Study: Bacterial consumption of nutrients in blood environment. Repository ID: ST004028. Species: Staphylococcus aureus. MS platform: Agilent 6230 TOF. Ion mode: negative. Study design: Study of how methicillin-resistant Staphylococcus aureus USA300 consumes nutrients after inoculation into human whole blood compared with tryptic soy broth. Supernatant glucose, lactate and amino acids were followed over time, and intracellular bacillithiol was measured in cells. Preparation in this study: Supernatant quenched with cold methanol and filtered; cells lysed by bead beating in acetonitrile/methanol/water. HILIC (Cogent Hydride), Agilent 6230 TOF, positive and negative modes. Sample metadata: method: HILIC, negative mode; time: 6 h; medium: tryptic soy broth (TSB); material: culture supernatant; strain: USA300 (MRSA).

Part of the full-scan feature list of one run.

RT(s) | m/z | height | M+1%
688 | 407.172 | 6.2e3 | -
688 | 601.269 | 6.2e3 | -
688 | 445.188 | 6.0e3 | -
689 | 285.101 | 3.1e4 | -
689 | 401.089 | 2.0e4 | -
689 | 437.186 | 1.4e4 | -
689 | 302.145 | 9.2e3 | -
690 | 394.157 | 3.1e4 | -
690 | 411.201 | 2.8e4 | 22
690 | 645.369 | 2.0e4 | -
690 | 661.366 | 1.7e4 | 46
690 | 131.081 | 1.6e4 | -
690 | 399.233 | 1.5e4 | -
690 | 432.291 | 1.2e4 | -
690 | 801.367 | 1.0e4 | -
690 | 323.074 | 9.5e3 | -
690 | 610.390 | 9.1e3 | -
690 | 247.128 | 8.9e3 | -
690 | 635.320 | 6.9e3 | -
691 | 433.180 | 5.0e4 | -
691 | 633.301 | 5.0e4 | 30
691 | 294.157 | 4.4e4 | -
691 | 338.182 | 4.4e4 | -
691 | 352.196 | 4.3e4 | -
691 | 260.123 | 4.2e4 | -
691 | 373.203 | 3.9e4 | -
691 | 688.371 | 3.5e4 | 49
691 | 283.104 | 3.2e4 | -
691 | 368.192 | 3.1e4 | -
691 | 531.277 | 2.9e4 | -
691 | 669.343 | 2.8e4 | 43
691 | 454.300 | 2.6e4 | 31
691 | 496.275 | 2.5e4 | -
691 | 503.353 | 2.2e4 | -
691 | 515.314 | 1.9e4 | -
691 | 355.084 | 1.8e4 | -
691 | 793.446 | 1.7e4 | -
691 | 443.209 | 1.6e4 | -
691 | 296.154 | 1.6e4 | -
691 | 510.261 | 1.4e4 | -
691 | 455.223 | 1.4e4 | -
691 | 519.298 | 1.3e4 | -
691 | 1055.607 | 1.1e4 | -
691 | 390.160 | 1.1e4 | -
691 | 591.316 | 9.5e3 | -
691 | 516.228 | 9.1e3 | -
691 | 503.242 | 8.8e3 | -
691 | 439.206 | 8.7e3 | -
691 | 409.211 | 7.9e3 | -
691 | 562.274 | 7.7e3 | -
691 | 762.406 | 5.8e3 | -
691 | 494.265 | 5.6e3 | -
692 | 429.196 | 3.7e4 | -
692 | 444.246 | 3.7e4 | -
692 | 329.217 | 3.4e4 | -
692 | 617.313 | 3.4e4 | 44
692 | 459.207 | 2.4e4 | -
692 | 473.221 | 2.3e4 | -
692 | 425.213 | 2.3e4 | -
692 | 656.380 | 2.0e4 | 66
692 | 583.313 | 1.3e4 | -
692 | 379.208 | 1.2e4 | -
692 | 672.362 | 1.2e4 | -
692 | 457.223 | 1.1e4 | -
692 | 553.296 | 8.9e3 | -
692 | 512.238 | 8.7e3 | -
692 | 608.295 | 7.0e3 | -
692 | 745.390 | 6.6e3 | -
692 | 687.392 | 6.3e3 | -
692 | 518.259 | 5.9e3 | -
693 | 511.323 | 4.6e4 | -
693 | 339.090 | 4.3e4 | -
693 | 644.342 | 3.3e4 | -
693 | 343.233 | 2.4e4 | -
693 | 351.179 | 2.4e4 | -
693 | 463.195 | 2.4e4 | -
693 | 713.402 | 2.3e4 | 54
693 | 463.262 | 2.3e4 | 26
693 | 612.368 | 1.9e4 | -
693 | 471.282 | 1.2e4 | -
693 | 160.975 | 1.1e4 | -
693 | 159.979 | 1.1e4 | -
693 | 525.334 | 1.0e4 | -
693 | 148.948 | 8.6e3 | -
693 | 626.380 | 7.6e3 | -
693 | 590.379 | 7.3e3 | -
693 | 732.398 | 6.3e3 | -
693 | 564.309 | 5.8e3 | -
694 | 280.141 | 4.9e4 | -
694 | 340.159 | 3.5e4 | 21
694 | 558.321 | 2.3e4 | -
694 | 327.065 | 2.3e4 | 23
694 | 312.152 | 2.2e4 | -
694 | 482.250 | 2.1e4 | 31
694 | 571.298 | 1.9e4 | -
694 | 504.245 | 1.7e4 | -
694 | 282.138 | 1.7e4 | -
694 | 631.354 | 1.5e4 | -
694 | 263.072 | 1.4e4 | -
694 | 678.372 | 1.2e4 | -
694 | 582.357 | 1.0e4 | -
694 | 481.191 | 1.0e4 | -
694 | 590.308 | 8.8e3 | -
694 | 767.445 | 8.2e3 | -
694 | 302.126 | 8.2e3 | -
694 | 987.499 | 7.6e3 | 58
694 | 453.217 | 7.2e3 | -
695 | 459.275 | 3.0e4 | -
695 | 602.300 | 2.3e4 | 36
695 | 84.008 | 2.0e4 | -
695 | 578.281 | 1.3e4 | -
695 | 729.401 | 1.1e4 | 66
695 | 461.274 | 1.1e4 | -
695 | 1021.601 | 7.1e3 | -
695 | 389.036 | 7.0e3 | -
695 | 476.245 | 6.6e3 | -
696 | 432.185 | 4.8e4 | -
696 | 174.955 | 4.1e4 | -
696 | 400.176 | 3.6e4 | 27
696 | 624.281 | 2.9e4 | 36
696 | 532.285 | 2.5e4 | -
696 | 426.269 | 2.4e4 | 32
696 | 275.054 | 1.9e4 | -
696 | 658.360 | 1.9e4 | 50
696 | 486.237 | 1.2e4 | -
696 | 427.183 | 9.2e3 | -
696 | 676.319 | 9.0e3 | 51
696 | 643.366 | 8.3e3 | -
696 | 937.524 | 7.3e3 | -
696 | 395.053 | 7.3e3 | -
696 | 403.168 | 6.4e3 | -
696 | 434.194 | 5.9e3 | -
697 | 310.150 | 4.6e4 | 18
697 | 642.294 | 4.0e4 | -
697 | 367.175 | 3.6e4 | -
697 | 810.452 | 2.2e4 | -
697 | 422.150 | 1.9e4 | -
697 | 416.247 | 1.9e4 | -
697 | 628.350 | 1.4e4 | 55
697 | 442.260 | 1.3e4 | -
697 | 316.205 | 1.3e4 | -
697 | 343.042 | 1.3e4 | -
697 | 449.175 | 1.2e4 | -
697 | 662.301 | 1.2e4 | -
697 | 242.942 | 1.1e4 | -
697 | 357.140 | 1.1e4 | -
697 | 607.329 | 9.8e3 | -
697 | 715.376 | 8.6e3 | -
697 | 435.160 | 8.4e3 | -
697 | 424.154 | 8.3e3 | -
697 | 665.339 | 7.9e3 | -
698 | 614.333 | 3.7e4 | -
698 | 230.075 | 3.6e4 | -
698 | 203.056 | 3.3e4 | -
698 | 753.433 | 1.8e4 | 51
698 | 355.232 | 1.6e4 | -
698 | 615.326 | 1.5e4 | -
698 | 205.053 | 1.2e4 | -
698 | 636.405 | 1.0e4 | -
698 | 605.261 | 9.6e3 | -
698 | 491.266 | 9.6e3 | -
698 | 277.186 | 9.0e3 | -
698 | 441.194 | 8.7e3 | -
698 | 601.281 | 7.9e3 | -
698 | 511.131 | 7.6e3 | -
698 | 725.385 | 7.2e3 | -
698 | 697.407 | 5.7e3 | -
698 | 541.296 | 5.7e3 | -
699 | 523.265 | 3.8e4 | 29
699 | 421.222 | 3.7e4 | -
699 | 372.223 | 3.3e4 | -
699 | 213.084 | 3.1e4 | -
699 | 521.283 | 2.2e4 | -
699 | 397.184 | 2.0e4 | -
699 | 646.309 | 1.9e4 | 45
699 | 211.082 | 1.5e4 | -
699 | 661.285 | 1.4e4 | -
699 | 369.164 | 1.2e4 | -
699 | 471.214 | 1.1e4 | -
699 | 443.261 | 9.8e3 | -
699 | 260.134 | 9.0e3 | -
699 | 243.092 | 7.7e3 | -
699 | 121.943 | 6.6e3 | -
699 | 309.080 | 6.2e3 | -
699 | 299.049 | 6.2e3 | -
700 | 832.423 | 3.2e4 | 47
700 | 407.214 | 2.4e4 | -
700 | 517.281 | 2.4e4 | 30
700 | 293.136 | 2.0e4 | -
700 | 415.182 | 2.0e4 | -
700 | 402.231 | 1.9e4 | 27
700 | 477.253 | 1.5e4 | -
700 | 201.122 | 1.4e4 | -
700 | 443.134 | 1.3e4 | -
700 | 475.233 | 1.2e4 | -
700 | 474.242 | 1.1e4 | -
700 | 245.024 | 1.1e4 | -
700 | 456.277 | 9.1e3 | -
700 | 672.343 | 8.5e3 | -
700 | 566.290 | 8.1e3 | -
700 | 409.189 | 7.8e3 | -
700 | 533.270 | 7.3e3 | -
700 | 497.302 | 6.8e3 | -
700 | 583.302 | 6.3e3 | -
700 | 648.330 | 6.3e3 | -
700 | 393.185 | 6.1e3 | -
700 | 653.392 | 6.0e3 | -
700 | 565.249 | 5.9e3 | -
701 | 337.163 | 3.4e4 | -
701 | 386.239 | 2.5e4 | -
701 | 683.404 | 1.8e4 | -
701 | 522.274 | 1.4e4 | -
701 | 586.353 | 1.3e4 | -
701 | 492.258 | 1.1e4 | -
701 | 468.222 | 1.1e4 | -
701 | 496.248 | 8.7e3 | -
701 | 618.329 | 8.6e3 | -
701 | 319.064 | 7.9e3 | -
701 | 348.168 | 7.9e3 | -
701 | 596.372 | 7.2e3 | -
701 | 135.028 | 6.7e3 | -
701 | 86.988 | 6.5e3 | -
701 | 684.399 | 6.5e3 | -
701 | 441.054 | 6.5e3 | -
701 | 218.961 | 6.4e3 | -
701 | 700.336 | 5.7e3 | -
702 | 546.262 | 3.3e4 | -
702 | 1158.093 | 3.1e4 | 33
702 | 422.216 | 2.8e4 | -
702 | 296.133 | 1.5e4 | -
702 | 508.256 | 1.4e4 | -
702 | 575.293 | 1.3e4 | 59
702 | 129.975 | 1.1e4 | -
702 | 478.239 | 1.1e4 | -
702 | 414.235 | 1.0e4 | -
702 | 460.230 | 9.5e3 | -
702 | 567.234 | 9.3e3 | -
702 | 362.132 | 8.9e3 | -
702 | 136.988 | 7.4e3 | -
702 | 192.035 | 6.9e3 | -
702 | 690.310 | 6.3e3 | -
703 | 543.296 | 4.3e4 | 39
703 | 312.129 | 2.2e4 | -
703 | 654.364 | 2.2e4 | -
703 | 375.138 | 2.2e4 | -
703 | 314.132 | 2.1e4 | 30
703 | 268.053 | 2.1e4 | -
703 | 348.108 | 1.9e4 | -
703 | 1134.652 | 1.8e4 | 69
703 | 438.208 | 1.8e4 | -
703 | 190.037 | 1.8e4 | -
703 | 457.276 | 1.6e4 | -
703 | 473.266 | 1.5e4 | -
703 | 554.299 | 1.5e4 | -
703 | 1156.633 | 1.1e4 | 57
703 | 509.245 | 1.1e4 | -
703 | 598.351 | 9.4e3 | -
703 | 535.245 | 8.9e3 | -
703 | 316.947 | 8.5e3 | -
703 | 440.207 | 8.4e3 | -
703 | 469.214 | 7.9e3 | -
703 | 429.227 | 7.4e3 | -
703 | 403.161 | 6.9e3 | -
703 | 630.333 | 6.8e3 | -
703 | 705.316 | 6.7e3 | -
703 | 306.919 | 6.5e3 | -
703 | 536.262 | 6.1e3 | -
703 | 251.095 | 5.9e3 | -
703 | 439.197 | 5.8e3 | -
704 | 526.251 | 4.5e4 | -
704 | 339.091 | 3.3e4 | 19
704 | 417.164 | 2.3e4 | -
704 | 382.186 | 1.9e4 | -
704 | 361.146 | 1.8e4 | -
704 | 808.397 | 1.7e4 | 54
704 | 506.226 | 1.6e4 | -
704 | 208.932 | 1.5e4 | -
704 | 356.156 | 1.1e4 | -
704 | 419.163 | 8.9e3 | -
704 | 350.181 | 8.1e3 | -
704 | 409.198 | 7.8e3 | -
704 | 552.278 | 7.7e3 | -
704 | 291.086 | 7.1e3 | -
704 | 329.118 | 6.6e3 | -
704 | 569.270 | 6.4e3 | -
704 | 350.105 | 6.2e3 | -
704 | 361.070 | 6.2e3 | -
705 | 382.120 | 4.3e4 | -
705 | 261.075 | 3.6e4 | 14
705 | 463.285 | 2.6e4 | 32
705 | 448.231 | 1.9e4 | -
705 | 304.101 | 1.4e4 | -
705 | 476.219 | 1.2e4 | -
705 | 388.217 | 1.0e4 | -
705 | 341.216 | 9.1e3 | -
705 | 449.243 | 8.1e3 | -
705 | 279.068 | 7.4e3 | -
705 | 610.312 | 6.2e3 | -
705 | 377.192 | 6.1e3 | -
706 | 352.109 | 3.9e4 | -
706 | 454.231 | 3.4e4 | -
706 | 298.150 | 2.9e4 | 21
706 | 490.244 | 2.1e4 | 34
706 | 326.146 | 1.6e4 | -
706 | 433.276 | 1.6e4 | -
706 | 339.152 | 1.5e4 | -
706 | 600.319 | 1.4e4 | -
706 | 279.128 | 1.4e4 | -
706 | 650.351 | 1.3e4 | 41
706 | 317.179 | 1.1e4 | -
706 | 472.239 | 9.7e3 | -
706 | 358.205 | 9.4e3 | -
706 | 498.210 | 8.8e3 | -
706 | 450.231 | 8.6e3 | -
706 | 479.274 | 8.6e3 | -
706 | 398.247 | 8.2e3 | -
706 | 238.930 | 6.5e3 | -
706 | 247.057 | 6.2e3 | -
706 | 65.999 | 5.7e3 | -
707 | 112.039 | 2.7e4 | -
707 | 367.154 | 2.5e4 | -
707 | 353.157 | 1.8e4 | -
707 | 365.109 | 1.4e4 | -
707 | 588.330 | 1.2e4 | -
707 | 513.301 | 8.9e3 | -
707 | 301.113 | 8.8e3 | -
707 | 342.140 | 8.5e3 | -
707 | 666.292 | 8.3e3 | -
707 | 278.964 | 7.5e3 | -
707 | 589.320 | 6.8e3 | -
707 | 801.365 | 6.1e3 | -
707 | 1037.998 | 6.1e3 | -
708 | 855.493 | 3.6e4 | 48
708 | 277.069 | 2.0e4 | -
708 | 704.308 | 1.7e4 | -
708 | 394.185 | 1.4e4 | -
708 | 375.064 | 9.4e3 | -
708 | 410.195 | 9.2e3 | -
708 | 369.135 | 7.4e3 | -
708 | 300.115 | 5.8e3 | -
709 | 580.203 | 4.1e4 | 27
709 | 346.123 | 3.7e4 | -
709 | 408.201 | 2.8e4 | -
709 | 502.189 | 2.5e4 | -
709 | 470.226 | 2.4e4 | 28
709 | 323.147 | 1.1e4 | -
709 | 504.189 | 1.0e4 | -
709 | 691.378 | 1.0e4 | -
709 | 655.364 | 8.4e3 | -
709 | 295.117 | 8.3e3 | -
709 | 1064.485 | 7.3e3 | 57
709 | 291.089 | 7.0e3 | -
709 | 570.175 | 6.3e3 | -
709 | 287.168 | 6.2e3 | -
710 | 682.326 | 4.1e4 | 39
710 | 512.217 | 2.2e4 | 32
710 | 889.462 | 1.1e4 | -
710 | 355.154 | 7.6e3 | -
710 | 752.383 | 7.6e3 | -
710 | 529.209 | 7.5e3 | -
710 | 911.443 | 7.0e3 | -
711 | 370.142 | 2.0e4 | -
711 | 424.198 | 1.5e4 | -
711 | 701.333 | 1.1e4 | -
711 | 280.961 | 8.7e3 | -
711 | 771.283 | 7.7e3 | -
711 | 542.208 | 6.7e3 | -
711 | 401.168 | 6.4e3 | -
712 | 370.088 | 4.1e4 | 16
712 | 494.195 | 2.0e4 | -
712 | 531.260 | 2.0e4 | 33
712 | 360.059 | 1.8e4 | -
712 | 749.296 | 1.6e4 | 33
712 | 383.166 | 1.5e4 | -
712 | 438.075 | 1.3e4 | -
712 | 1042.503 | 1.2e4 | 59
712 | 293.070 | 1.1e4 | -
712 | 90.134 | 9.0e3 | -
712 | 517.267 | 8.5e3 | -
712 | 428.046 | 8.3e3 | -
712 | 464.203 | 7.8e3 | -
712 | 362.057 | 7.2e3 | -
712 | 542.214 | 7.0e3 | -
712 | 616.296 | 6.1e3 | -
712 | 850.343 | 5.8e3 | -
712 | 296.979 | 5.6e3 | -
713 | 294.068 | 2.5e4 | -
713 | 202.118 | 2.0e4 | 14
713 | 339.137 | 1.7e4 | -
713 | 316.111 | 1.5e4 | -
713 | 354.063 | 1.3e4 | -
713 | 413.177 | 6.5e3 | -
713 | 282.959 | 6.4e3 | -
713 | 399.168 | 6.3e3 | -
713 | 549.178 | 6.0e3 | -
714 | 132.921 | 2.0e4 | 18
714 | 382.110 | 7.8e3 | -
714 | 629.258 | 7.5e3 | -
714 | 378.185 | 7.0e3 | -
714 | 350.031 | 5.8e3 | -
